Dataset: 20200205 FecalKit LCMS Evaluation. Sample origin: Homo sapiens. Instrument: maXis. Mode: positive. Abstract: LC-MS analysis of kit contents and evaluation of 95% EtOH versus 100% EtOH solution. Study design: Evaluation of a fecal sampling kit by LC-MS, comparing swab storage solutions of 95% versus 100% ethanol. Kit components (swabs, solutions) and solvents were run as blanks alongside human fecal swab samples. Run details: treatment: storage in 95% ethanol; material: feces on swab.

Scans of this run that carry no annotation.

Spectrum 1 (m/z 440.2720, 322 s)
    268.2485; 64
    299.2470; 999
    300.2509; 201
    379.2153; 71
    422.2590; 170
    423.2636; 32
    440.2725; 258

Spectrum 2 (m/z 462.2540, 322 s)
    84.9974; 106
    95.0550; 106
    107.0597; 129
    112.0882; 67
    133.0131; 75
    145.0795; 79
    149.0736; 121
    161.1105; 74
    166.0669; 59
    180.0816; 82
    191.0841; 87
    194.9832; 122
    214.0809; 58
    220.9780; 67
    247.1052; 65
    299.2542; 133
    312.0899; 70
    315.2506; 60
    326.3022; 62
    357.2770; 62
    365.1333; 68
    401.2014; 78
    402.2000; 85
    406.1507; 59
    407.1957; 84
    407.2885; 93
    410.3210; 75
    419.1635; 88
    419.2122; 635
    420.2131; 99
    429.3397; 109
    443.1325; 69
    446.3402; 274
    459.3404; 999
    460.3467; 367
    462.2549; 868

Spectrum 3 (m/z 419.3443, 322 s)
    79.0210; 60
    81.0377; 103
    109.0737; 205
    121.0785; 63
    129.0458; 79
    135.0906; 148
    147.0907; 100
    149.0750; 96
    151.0549; 181
    161.1157; 99
    177.0672; 63
    191.0824; 103
    203.1211; 62
    217.0848; 64
    217.1795; 57
    218.0225; 73
    221.1407; 67
    229.1721; 73
    274.9191; 63
    287.2198; 63
    291.2122; 93
    292.2310; 75
    302.1173; 73
    347.1830; 63
    351.1653; 63
    365.3182; 103
    372.6627; 63
    381.3019; 88
    383.3166; 171
    384.3268; 105
    399.3094; 74
    400.3207; 108
    401.3345; 999
    402.3384; 357
    417.2564; 123
    417.2897; 123

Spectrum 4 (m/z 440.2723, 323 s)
    216.0469; 52
    268.2498; 90
    299.2467; 999
    300.2505; 198
    379.2157; 74
    422.2617; 192
    423.2676; 42
    440.2724; 397

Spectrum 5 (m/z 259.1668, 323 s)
    84.9297; 24
    105.0198; 30
    118.8932; 74
    120.0521; 45
    122.0716; 211
    134.0738; 158
    136.9045; 37
    138.0681; 36
    144.0394; 24
    149.1113; 41
    153.0024; 37
    162.0836; 25
    170.0844; 24
    172.0559; 26
    173.0280; 24
    175.1039; 25
    176.0900; 26
    184.0912; 56
    185.0936; 26
    186.0565; 67
    192.9348; 56
    202.1072; 26
    203.1050; 29
    213.1025; 34
    214.0887; 24
    215.0983; 104
    216.1282; 27
    224.1261; 26
    230.1314; 62
    231.1296; 51
    237.1214; 51
    240.0815; 26
    242.1375; 71
    247.1504; 38
    248.1526; 25
    259.1665; 999

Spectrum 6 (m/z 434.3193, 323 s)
    76.0082; 124
    79.0219; 63
    81.0385; 95
    109.0745; 53
    123.0531; 97
    131.0619; 81
    135.0925; 157
    136.9070; 88
    141.0421; 89
    147.0953; 76
    154.9172; 60
    168.0823; 62
    173.1126; 101
    175.0966; 89
    181.1487; 70
    217.1433; 78
    217.1800; 56
    227.1639; 64
    233.1707; 70
    240.1501; 64
    255.1940; 61
    315.2317; 56
    323.2612; 261
    336.2704; 65
    341.2747; 214
    341.3132; 54
    342.2774; 60
    383.3152; 53
    395.2824; 53
    398.3004; 67
    405.1449; 89
    409.9939; 55
    415.2828; 75
    416.3098; 999
    417.3098; 348
    432.2410; 111

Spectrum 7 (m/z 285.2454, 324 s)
    81.0365; 55
    93.0396; 41
    95.0575; 144
    109.0738; 95
    119.0557; 43
    121.0730; 93
    123.0945; 90
    133.0793; 127
    135.0916; 169
    140.9966; 37
    142.9144; 37
    149.1097; 120
    154.9263; 39
    159.0963; 44
    161.1121; 60
    162.1161; 36
    167.1193; 35
    175.1309; 90
    188.0489; 41
    189.1450; 66
    190.1540; 47
    201.0427; 43
    203.1656; 102
    213.0920; 39
    215.1650; 43
    216.1717; 41
    227.0891; 56
    229.1771; 98
    235.0827; 37
    245.1369; 50
    254.1356; 45
    255.1504; 72
    265.1290; 37
    270.2643; 51
    273.1357; 50
    285.2464; 999

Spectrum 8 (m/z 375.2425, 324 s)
    95.0548; 7
    107.0567; 8
    127.0167; 5
    135.0924; 6
    163.1273; 6
    176.0991; 12
    187.1188; 6
    189.1483; 5
    193.0987; 5
    205.1011; 5
    211.1325; 6
    222.0414; 6
    228.0555; 8
    252.0881; 6
    283.2315; 5
    310.2477; 7
    311.2619; 5
    313.2029; 6
    315.2217; 25
    339.2632; 13
    340.8833; 6
    342.2408; 8
    355.2611; 5
    357.2725; 62
    358.2722; 31
    358.3324; 6
    373.2242; 40
    375.2434; 999

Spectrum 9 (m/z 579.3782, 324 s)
    81.0394; 61
    118.0390; 80
    119.0573; 54
    121.0738; 79
    134.0716; 64
    146.0390; 100
    147.0949; 66
    159.0706; 158
    161.1140; 61
    180.0813; 63
    188.0501; 600
    189.0541; 236
    189.1471; 61
    205.0789; 375
    206.0861; 51
    211.1313; 72
    226.1633; 55
    231.1549; 60
    241.1790; 85
    257.1753; 64
    267.0938; 51
    267.1988; 55
    301.1460; 52
    304.2888; 57
    321.2459; 124
    322.2518; 90
    337.1158; 54
    339.2627; 327
    340.2531; 73
    543.3580; 999
    544.3586; 473
    545.3619; 198
    561.3676; 433
    562.3644; 167
    577.3648; 104
    579.3795; 520

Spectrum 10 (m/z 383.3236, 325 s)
    81.0390; 64
    84.0501; 46
    95.0556; 164
    100.8854; 55
    107.0568; 120
    109.0741; 99
    119.0585; 129
    121.0375; 74
    125.0744; 52
    133.0775; 133
    135.0914; 117
    147.0944; 111
    149.1112; 160
    161.1111; 118
    169.0785; 65
    171.0948; 60
    175.1249; 72
    187.1273; 68
    193.1472; 48
    201.1489; 58
    217.1777; 80
    226.2450; 59
    255.2005; 73
    269.1784; 57
    273.2148; 63
    283.2244; 92
    293.3470; 49
    305.1709; 53
    309.2579; 47
    312.3144; 93
    365.3194; 103
    366.3140; 123
    381.1448; 63
    381.2009; 63
    381.2363; 145
    383.3225; 999

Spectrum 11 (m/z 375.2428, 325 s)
    96.0168; 5
    98.9467; 6
    119.0586; 12
    133.0794; 5
    137.0328; 7
    153.0698; 6
    159.0923; 6
    163.0532; 9
    163.1335; 5
    181.0591; 6
    181.1299; 7
    205.1033; 6
    208.9982; 6
    223.1553; 9
    229.1760; 6
    233.1399; 5
    236.1642; 6
    243.1972; 8
    259.2408; 7
    267.2692; 6
    269.2180; 6
    284.2806; 11
    295.2672; 6
    315.2222; 18
    321.2471; 6
    323.2381; 5
    328.7240; 6
    330.2141; 6
    333.1623; 7
    338.1665; 5
    340.2665; 8
    355.2572; 7
    357.2700; 73
    358.2701; 24
    373.2270; 19
    375.2434; 999

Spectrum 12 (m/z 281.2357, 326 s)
    81.0406; 450
    85.0715; 152
    89.0407; 170
    95.0573; 719
    97.0699; 393
    107.0633; 152
    109.0743; 202
    119.0591; 209
    125.1070; 351
    136.9078; 829
    137.1109; 280
    141.1088; 209
    151.0917; 163
    154.9206; 205
    155.1202; 152
    157.0769; 152
    159.0944; 188
    164.0137; 159
    167.1238; 166
    176.0011; 170
    197.0888; 149
    210.1416; 149
    210.9531; 255
    223.0838; 188
    227.0832; 159
    229.1187; 152
    245.2113; 500
    246.2130; 170
    248.0803; 152
    249.1069; 492
    258.1070; 149
    263.2273; 170
    270.2761; 149
    271.1109; 163
    273.1473; 184
    281.2353; 999

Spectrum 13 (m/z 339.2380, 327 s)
    115.0832; 88
    117.0430; 78
    119.0628; 88
    123.0910; 97
    143.0374; 85
    178.0881; 107
    180.0515; 81
    180.0863; 185
    188.8972; 85
    195.1338; 95
    219.0012; 90
    219.0591; 102
    226.0348; 81
    231.0744; 93
    231.1932; 97
    232.1163; 83
    238.9995; 95
    245.1377; 119
    246.0723; 102
    253.0596; 88
    259.1361; 107
    259.2355; 90
    276.1180; 107
    281.1629; 93
    282.1719; 114
    282.2730; 81
    288.1852; 85
    294.1591; 104
    299.1775; 138
    303.1143; 95
    307.2093; 116
    332.2159; 107
    336.0602; 109
    337.0560; 90
    337.2611; 178
    339.2412; 999

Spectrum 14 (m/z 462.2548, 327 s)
    120.9408; 82
    124.0533; 57
    139.9837; 44
    149.0733; 92
    165.0731; 98
    170.0308; 45
    181.0647; 53
    186.0630; 54
    191.1610; 58
    219.0958; 48
    227.1249; 68
    245.1418; 61
    261.1593; 53
    279.2243; 53
    284.2764; 56
    299.2449; 311
    300.2443; 151
    321.2636; 75
    321.2918; 60
    326.2952; 53
    340.2099; 54
    375.3192; 70
    396.1341; 52
    401.2011; 153
    419.2101; 865
    420.2147; 230
    428.3246; 71
    441.3274; 57
    446.2874; 49
    446.3423; 122
    446.4166; 58
    455.3195; 46
    459.3357; 348
    460.2496; 86
    460.3429; 70
    462.2581; 999

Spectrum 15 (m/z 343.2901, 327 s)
    81.0416; 120
    83.0566; 190
    85.0361; 162
    95.0561; 106
    100.9652; 106
    111.0530; 211
    119.0602; 148
    121.0736; 225
    124.1082; 115
    126.0643; 108
    147.0895; 131
    150.1144; 127
    160.9792; 108
    161.1129; 174
    164.1304; 96
    175.1294; 220
    191.1669; 110
    203.0434; 87
    203.1638; 134
    210.9699; 113
    213.0757; 96
    229.0200; 91
    236.2215; 94
    241.0910; 103
    249.1762; 94
    250.1701; 113
    261.2084; 150
    291.1721; 98
    295.2116; 87
    303.1491; 96
    305.0645; 96
    309.2986; 113
    325.2485; 89
    328.6684; 94
    341.2027; 570
    343.2907; 999

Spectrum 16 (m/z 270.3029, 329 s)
    77.9303; 12
    85.0652; 14
    90.0229; 13
    95.0547; 9
    115.0188; 9
    137.1133; 14
    155.0149; 14
    156.1483; 11
    170.1372; 11
    173.1135; 14
    181.0702; 13
    181.1599; 8
    186.2037; 101
    195.0466; 9
    214.1093; 15
    226.2419; 30
    227.8743; 9
    230.8440; 9
    236.1235; 12
    236.8245; 9
    237.1084; 25
    239.0802; 11
    239.1475; 19
    247.0412; 9
    248.1398; 28
    249.1438; 17
    251.0925; 10
    260.0933; 13
    263.9413; 8
    267.0872; 14
    270.3026; 999

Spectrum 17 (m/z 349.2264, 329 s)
    84.9976; 48
    118.0614; 39
    121.0753; 48
    123.0150; 68
    136.9053; 44
    160.9903; 48
    161.1114; 57
    165.0045; 48
    172.0162; 50
    178.1083; 52
    179.1261; 112
    181.0490; 70
    193.1416; 60
    195.9358; 48
    198.0550; 51
    207.1286; 52
    211.0461; 52
    212.1205; 54
    216.0915; 61
    216.1682; 42
    219.1892; 63
    221.0734; 47
    228.9600; 36
    233.1379; 95
    233.1729; 50
    240.0838; 42
    247.1892; 36
    248.0989; 50
    251.9154; 50
    268.9504; 57
    285.2063; 57
    329.2157; 47
    347.1336; 42
    347.2155; 54
    347.7247; 42
    349.2261; 999

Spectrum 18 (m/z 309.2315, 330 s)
    79.0232; 347
    81.0061; 57
    81.0388; 786
    83.0175; 46
    83.0556; 189
    93.0401; 255
    95.0571; 999
    96.0591; 54
    97.0362; 47
    97.0721; 175
    105.0411; 79
    107.0580; 295
    108.0645; 38
    109.0746; 440
    110.0767; 44
    111.0888; 63
    119.0630; 67
    121.0752; 433
    122.0797; 68
    123.0923; 39
    133.0748; 90
    135.0929; 444
    136.0957; 42
    147.0923; 68
    149.1089; 196
    163.0917; 47
    163.1261; 43
    194.1252; 34
    231.1999; 38
    249.2056; 72
    250.2113; 78
    264.1419; 36
    267.2214; 39
    291.1729; 58
    307.2114; 41
    309.2329; 145

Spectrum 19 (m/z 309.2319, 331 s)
    77.0076; 131
    79.0235; 192
    81.0382; 732
    83.0553; 198
    91.0244; 165
    93.0416; 414
    94.0447; 92
    95.0569; 999
    97.0714; 202
    105.0428; 94
    107.0585; 509
    109.0735; 606
    110.0843; 55
    111.0887; 103
    121.0766; 524
    122.0804; 83
    123.0902; 139
    133.0775; 145
    135.0947; 561
    147.0945; 173
    149.1088; 166
    156.0163; 62
    159.0266; 79
    163.1242; 102
    192.1204; 57
    219.1108; 67
    227.1623; 79
    237.1357; 58
    249.2061; 169
    250.1436; 71
    250.1957; 81
    270.1032; 66
    290.9504; 63
    298.1553; 58
    307.1013; 59
    309.2291; 161

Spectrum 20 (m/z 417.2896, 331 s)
    75.0147; 119
    79.0248; 97
    81.0385; 151
    95.0560; 111
    97.0790; 77
    106.0215; 299
    123.0922; 67
    130.9790; 68
    135.0898; 72
    145.0393; 651
    147.0224; 67
    149.1104; 174
    161.1085; 101
    163.0501; 245
    164.1319; 78
    173.1096; 75
    191.0860; 73
    191.1278; 67
    201.1434; 141
    219.1877; 70
    237.2053; 165
    243.1938; 82
    255.2110; 66
    266.2314; 116
    284.2451; 148
    312.2420; 999
    313.2405; 215
    352.6909; 74
    381.2660; 76
    381.3014; 77
    382.2668; 92
    397.3127; 79
    399.2799; 783
    400.2982; 66
    415.2477; 111
    415.3129; 159

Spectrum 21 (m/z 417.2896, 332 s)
    81.0401; 105
    99.0509; 41
    106.0224; 433
    121.0779; 42
    131.0587; 45
    133.0784; 44
    145.0373; 413
    159.0967; 37
    163.0507; 206
    173.1110; 33
    180.0847; 43
    237.1165; 51
    237.2057; 220
    238.1998; 49
    244.1984; 46
    255.1938; 47
    257.2173; 31
    263.1936; 33
    266.2348; 93
    267.2473; 46
    284.2501; 55
    285.2476; 44
    294.2290; 68
    295.2440; 41
    312.2056; 36
    312.2441; 999
    313.2443; 130
    382.2753; 65
    399.2791; 578
    400.2816; 160
    415.2747; 50
    415.3127; 64

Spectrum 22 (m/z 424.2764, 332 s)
    75.0139; 24
    124.0145; 21
    128.0409; 23
    130.0452; 20
    130.9766; 21
    133.0755; 29
    148.1004; 20
    154.9495; 20
    154.9864; 34
    170.1491; 22
    193.0477; 21
    197.1742; 30
    205.0085; 24
    208.1965; 25
    217.0687; 24
    219.0410; 34
    252.2537; 345
    253.1201; 20
    253.2552; 83
    270.2696; 135
    271.2674; 49
    300.1159; 24
    311.1306; 22
    320.2396; 28
    331.1779; 32
    347.1478; 22
    350.2360; 58
    355.2363; 22
    378.2639; 24
    379.0843; 22
    404.4432; 24
    406.2665; 108
    407.2730; 29
    408.2683; 28
    409.2869; 27
    424.2799; 999

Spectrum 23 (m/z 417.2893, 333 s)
    81.0388; 36
    83.0550; 45
    93.0412; 35
    95.0575; 43
    106.0226; 330
    116.0069; 48
    117.0374; 39
    125.0682; 39
    136.9093; 31
    143.0644; 35
    145.0382; 429
    151.0486; 37
    163.0509; 201
    177.0712; 55
    183.1055; 36
    219.1950; 48
    237.2052; 192
    238.2081; 62
    266.2337; 115
    267.2375; 68
    284.2449; 100
    312.2422; 999
    313.2461; 142
    358.2997; 31
    381.2671; 69
    399.2783; 639
    400.2845; 97
    415.2779; 73

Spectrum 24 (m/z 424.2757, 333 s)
    83.0533; 49
    95.0207; 26
    95.0568; 26
    97.0751; 42
    123.0160; 22
    129.0303; 26
    150.9846; 35
    153.0661; 22
    154.9861; 22
    179.1261; 24
    181.0823; 34
    183.0255; 35
    184.1036; 23
    203.1597; 51
    224.1404; 25
    233.0702; 27
    252.2546; 527
    253.2580; 138
    270.2701; 200
    271.2672; 39
    275.1484; 21
    287.2358; 36
    322.3106; 25
    334.3053; 26
    350.2380; 61
    351.2336; 22
    363.1237; 22
    378.3170; 33
    397.0147; 30
    401.1815; 32
    406.2619; 143
    408.2729; 33
    418.2772; 24
    422.2223; 40
    422.2898; 50
    424.2767; 999

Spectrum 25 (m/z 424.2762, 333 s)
    81.0361; 22
    95.0571; 43
    106.0492; 21
    120.0299; 20
    140.8830; 19
    147.0592; 33
    148.0368; 38
    154.9863; 22
    167.1214; 19
    173.1038; 36
    191.0890; 19
    193.1043; 19
    221.1406; 22
    223.1707; 22
    252.2164; 20
    252.2546; 528
    253.2598; 77
    261.9964; 22
    270.2693; 204
    285.1856; 25
    294.2599; 19
    350.2310; 42
    351.2407; 29
    361.2509; 26
    369.6694; 19
    375.2864; 22
    379.0182; 24
    381.2389; 20
    391.2699; 19
    395.1223; 20
    405.1312; 19
    406.2671; 130
    418.1172; 22
    422.2440; 20
    422.2901; 58
    424.2749; 999

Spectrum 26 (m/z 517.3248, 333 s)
    103.0098; 33
    110.0400; 27
    121.0148; 60
    124.9738; 42
    137.1091; 45
    139.0265; 295
    140.0230; 39
    145.0800; 30
    149.0362; 29
    156.0796; 26
    159.0930; 36
    166.0338; 28
    173.0377; 32
    184.0534; 775
    189.1463; 26
    193.0910; 26
    211.0916; 27
    241.1460; 40
    289.1254; 33
    298.2666; 27
    351.1353; 34
    415.2900; 55
    419.3280; 36
    442.4760; 34
    449.2563; 39
    473.2860; 41
    501.3073; 47
    506.7258; 36
    514.2827; 33
    514.3586; 31
    515.1591; 30
    515.2088; 27
    515.2785; 36
    515.3328; 65
    515.3691; 107
    517.3235; 999

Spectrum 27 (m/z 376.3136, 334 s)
    107.0564; 83
    119.0569; 75
    121.0748; 83
    133.0771; 71
    135.0926; 131
    147.0941; 52
    149.1101; 90
    159.0949; 66
    163.1273; 86
    168.1172; 81
    175.0965; 40
    177.1069; 120
    177.1413; 40
    182.1358; 59
    187.1304; 55
    189.1427; 59
    191.1212; 43
    194.1399; 47
    199.1311; 51
    205.1419; 62
    208.1536; 41
    210.1692; 37
    213.1480; 46
    217.1405; 48
    222.1684; 38
    227.1653; 39
    262.2024; 46
    323.2635; 266
    324.2727; 43
    341.2747; 561
    342.2772; 141
    357.2737; 65
    358.3032; 999
    359.3060; 283
    360.3040; 51
    376.3122; 287

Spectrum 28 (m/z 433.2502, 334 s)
    84.0512; 13
    107.0586; 24
    135.0908; 14
    136.9086; 16
    141.0415; 21
    145.0786; 14
    146.0379; 11
    148.0407; 12
    151.0515; 12
    159.1041; 13
    161.0398; 14
    175.0763; 13
    181.1060; 12
    185.0878; 12
    207.1195; 13
    231.0958; 12
    245.1662; 14
    265.2357; 14
    299.1171; 12
    321.2812; 12
    331.2110; 15
    355.2149; 11
    356.2076; 13
    365.2480; 13
    373.2205; 32
    376.3220; 12
    382.1923; 14
    386.2475; 11
    392.7343; 12
    397.2777; 11
    413.3015; 13
    415.3252; 12
    431.2345; 25
    431.3005; 17
    431.3657; 14
    433.2513; 999

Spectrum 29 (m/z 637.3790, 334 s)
    91.0086; 175
    114.9937; 77
    123.0138; 68
    123.0938; 93
    127.0139; 175
    128.0162; 68
    145.0306; 117
    160.0949; 80
    169.1132; 82
    171.0783; 74
    183.0466; 151
    198.0690; 77
    239.2191; 67
    291.1567; 86
    297.2761; 111
    313.2657; 618
    314.2650; 380
    315.2653; 74
    315.2835; 71
    339.2351; 70
    341.2605; 243
    356.2796; 122
    361.2292; 84
    383.2691; 71
    390.1873; 68
    392.8113; 73
    430.1591; 71
    457.3073; 169
    475.3246; 176
    476.3311; 83
    612.2056; 115
    634.4091; 82
    635.3345; 82
    635.3801; 159
    635.4672; 74
    637.3803; 999

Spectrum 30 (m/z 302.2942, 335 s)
    79.0214; 38
    81.0030; 90
    81.0395; 134
    95.0569; 114
    156.0180; 40
    159.0915; 39
    165.1450; 39
    179.1559; 64
    187.1325; 52
    202.1525; 42
    213.1030; 61
    216.1695; 41
    218.9027; 38
    227.0455; 50
    249.1003; 48
    264.1293; 39
    266.2675; 122
    267.1263; 49
    268.2104; 52
    269.1324; 61
    278.1412; 49
    280.1431; 76
    281.0595; 50
    281.1822; 47
    282.1479; 39
    282.2661; 335
    283.1494; 49
    283.2733; 87
    284.2805; 767
    285.2437; 60
    285.2846; 133
    291.1599; 69
    291.6801; 42
    294.6802; 39
    300.2766; 90
    302.2956; 999
